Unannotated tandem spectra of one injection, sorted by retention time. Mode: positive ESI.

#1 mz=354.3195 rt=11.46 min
Very strong: 331.3018. Strong: 354.3235. Medium: 75.0277	77.0075	111.1169	113.0798	117.0737	131.0884	145.1095	147.0845	149.0986	223.0944	295.2796	313.2916	332.3024	333.3040. Weak: 85.0481	93.0365	129.0777	141.1096	314.2924	329.2932.

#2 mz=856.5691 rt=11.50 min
Very strong: 184.0741. Medium: 125.0015	856.5645. Weak: 86.0973	133.1049	146.9857	166.0608	185.0784	502.3350	852.5397	852.8904	853.5474	854.5578.

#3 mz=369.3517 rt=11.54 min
Very strong: 369.3508. Strong: 129.0561	147.1171	175.1480	259.2447	285.0031. Medium: 79.0540	95.0946	105.0677	109.1001	119.0851	179.1812	195.0701	229.2045	235.2421	242.2055	243.2140	271.2463	277.2242	305.1352	306.8857	331.0852.

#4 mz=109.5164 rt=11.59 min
Very strong: 88.0054	97.0105. Strong: 78.9999	98.0144	106.0152. Medium: 80.9427	84.9972	87.0054	96.8905	98.9516	100.0102	107.0200.

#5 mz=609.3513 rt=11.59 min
Very strong: 609.3491. Medium: 111.0851	123.0406	195.1000	337.1654	355.0711	421.7683	506.3557	607.3266. Weak: 86.0960	128.9845	167.0170	175.0644	264.1798	267.0435	295.2286	319.2004	381.9822	420.2668	478.3359	560.7498	600.3494.

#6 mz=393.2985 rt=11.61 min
Very strong: 393.2971. Medium: 85.0302	117.9604	123.0430	125.9667	149.0970	174.9634	179.0699	179.1063	186.9830	200.8629	353.2752	368.2955	376.9414	379.3146. Weak: 153.0662	165.0287	184.0675	185.0169	207.0685	332.2980	349.1046.

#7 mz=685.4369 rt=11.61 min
Very strong: 685.4310. Strong: 184.0719. Medium: 123.0462	163.0163	163.0773	167.0697	170.9901	177.0871	183.0588	222.9671	302.2081	327.1011	331.3007	353.2951	372.1949	415.1832	423.1949	490.8785	563.3924	571.4376	609.4072	683.4399.

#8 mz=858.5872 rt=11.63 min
Very strong: 184.0742. Medium: 86.0979	125.0003	185.0796	856.5693	858.5901. Weak: 104.1085	603.5449	770.5180	838.5533	839.5812	840.5828	854.5555	855.5649	856.4738.

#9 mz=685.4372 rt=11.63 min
Very strong: 685.4323. Medium: 117.0919	118.0879	121.0635	129.0535	179.0664	225.0451	251.1173	292.1218	297.1287	323.2242	330.1599	351.1780	353.2780	369.1906	418.1577	523.4037	597.9499	621.4183	633.5208	683.4352	683.4694.

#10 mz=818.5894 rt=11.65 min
Very strong: 184.0741. Medium: 125.0008	185.0771	814.5558	815.5612	816.5696	818.5957.

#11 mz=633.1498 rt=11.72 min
Very strong: 633.1506. Medium: 357.0697	373.0969. Weak: 149.0463	184.0706	207.0331	223.0640	224.0640	225.0405	225.0668	226.0501	266.9946	282.0531	287.0110	326.9837	355.0725	356.0703	358.0668	360.0307	372.0995	447.1252	629.5138.

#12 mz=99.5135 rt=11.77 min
Very strong: 97.0102	98.0075. Strong: 88.0066. Medium: 89.0010.

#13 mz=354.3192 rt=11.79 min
Very strong: 331.3047. Strong: 313.2932	354.3177. Medium: 75.0279	77.0063	83.0877	89.0435	99.0640	107.0533	113.0786	117.0748	129.0779	131.0903	145.1073	147.0843	314.2975	332.3068. Weak: 97.1021	123.0422	127.0966	230.1430	352.2258.

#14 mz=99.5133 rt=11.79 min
Very strong: 88.0049	97.0107. Strong: 98.0090. Medium: 79.0000	83.9991	89.0035.

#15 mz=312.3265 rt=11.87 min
Very strong: 312.3264. Medium: 102.0896	115.9642	116.9831	138.0663	144.9795	148.0843	177.0088	181.0849	182.0867	186.0206	215.1050	221.1181	231.1444	237.1163	238.1250	269.8921	272.1479	308.9051. Weak: 270.3137	274.9356.

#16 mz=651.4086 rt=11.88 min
Very strong: 651.4088. Medium: 649.3892. Weak: 86.0979	116.0827	125.0046	184.0744	185.0799	191.1431	198.1086	253.2510	254.1072	269.2469	353.2015	438.7436	454.1863	511.3271	521.2697	593.3303	597.3542	630.5556	648.4227	649.5497.

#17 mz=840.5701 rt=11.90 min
Very strong: 184.0742. Medium: 125.0011	185.0769	186.0786	836.6097	837.6141	840.5761. Weak: 657.5100	658.5112.

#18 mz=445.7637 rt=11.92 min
Very strong: 125.0020	163.0178	184.0749. Strong: 86.0982	136.9949	140.9845	148.9888	155.9886	166.0690	169.0297	177.0242	179.0022	181.0898	189.0067	199.0020	207.0315	225.0425	272.1558	378.7010	385.1593	443.3349	445.7671.

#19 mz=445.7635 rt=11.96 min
Very strong: 163.0147	184.0744. Strong: 86.0968	155.0052	166.9970	177.0190	186.9792	200.9971	204.0090	213.0178	237.0471	259.1010	277.0746	359.0346. Medium: 163.9937	189.0023	196.9907	205.0229	222.0332	244.0733	355.1283	445.7654.

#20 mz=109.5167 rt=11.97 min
Very strong: 97.0111. Strong: 88.0053. Medium: 77.9994	83.9968	98.0095	106.0165. Weak: 78.9991	82.9344	83.9387.

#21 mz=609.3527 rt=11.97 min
Very strong: 609.3533. Strong: 184.0726. Medium: 104.1086	279.1227	607.3233. Weak: 81.0714	163.9788	193.0448	233.1871	261.1227	268.8949	316.8767	337.1812	383.1930	416.9403	475.1713	529.6343	538.7426	551.1451	607.1163	607.2314	607.2850.

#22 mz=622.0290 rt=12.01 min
Very strong: 622.0279. Medium: 477.9843	540.0083. Weak: 184.0724	225.9313	227.9289	245.9370	248.9157	265.9453	267.9398	269.9392	274.9292	285.9535	289.9415	329.9531	331.9509	351.9576	373.9585	393.9699	413.9787	455.9943	541.0051.

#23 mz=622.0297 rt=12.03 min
Very strong: 622.0296. Medium: 212.9151	540.0046. Weak: 125.9915	184.0760	186.9630	206.9709	227.9260	228.9174	247.9304	248.9167	265.9418	267.9420	269.9363	287.9478	289.9438	331.9533	351.9553	393.9688	475.9915	477.9893	558.0177.

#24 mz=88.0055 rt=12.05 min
Very strong: 86.5070. Medium: 88.0047.

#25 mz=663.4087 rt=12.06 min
Very strong: 663.4097. Medium: 109.1114	184.0755	184.0946	185.0823	199.1076	233.1865	235.0972	239.0175	309.1356	327.0769	337.2708	383.1276	439.2076	478.3034	495.2672	496.2591	551.3415	607.3791	614.4494	661.2886	661.4469.

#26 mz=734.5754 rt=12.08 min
Very strong: 184.0748. Strong: 572.5330. Medium: 264.2661	282.2769	554.5252	573.5352	734.5723. Weak: 203.1033	237.0778	249.9887	265.2645	278.2265	283.2829	300.2902	307.1589	347.1072	368.8619	405.2296	419.2089	502.3445	557.5457	574.5328.

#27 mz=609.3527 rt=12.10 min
Very strong: 609.3551. Strong: 184.0724. Medium: 104.1092	181.0976. Weak: 121.0605	125.0001	149.1382	179.1472	209.0839	223.0662	240.9823	250.0698	258.1155	363.7054	407.7570	478.3387	479.3343	506.3536	529.6853	606.3984	606.6923	607.3184.

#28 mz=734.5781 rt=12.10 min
Very strong: 184.0738. Strong: 734.5748. Medium: 125.0021	185.0746	279.1549	572.5368	573.5397	590.5751	731.6105	732.5598. Weak: 137.1107	179.1090	183.7877	264.2770	282.2750	349.2855	367.2707	375.2887	543.7352	554.5201	731.3475	732.6183.

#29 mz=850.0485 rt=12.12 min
Very strong: 184.0739	807.9988. Medium: 125.0002	235.0372	355.0722	391.9294	675.9899	809.0090	846.4480	846.5566	846.6147	850.0546. Weak: 86.0998	262.0527	299.1793	363.9797	368.1387	460.9894	502.3347	780.5613	794.5593	816.6080.

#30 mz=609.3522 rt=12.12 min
Very strong: 609.3577. Strong: 184.0747. Medium: 104.1098	138.0639	197.0795	371.1097	478.3189	607.2714	607.3419. Weak: 153.1753	165.0286	180.9958	225.0479	315.1740	327.3454	341.1622	355.0823	416.2870	575.4067	590.4507	591.1677	591.4995.

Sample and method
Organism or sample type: Mus musculus
Mass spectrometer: maXis 4G
Preparation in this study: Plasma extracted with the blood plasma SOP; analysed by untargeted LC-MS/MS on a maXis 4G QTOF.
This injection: group: germ-free mouse
Study: Nobel twin study blood plasma
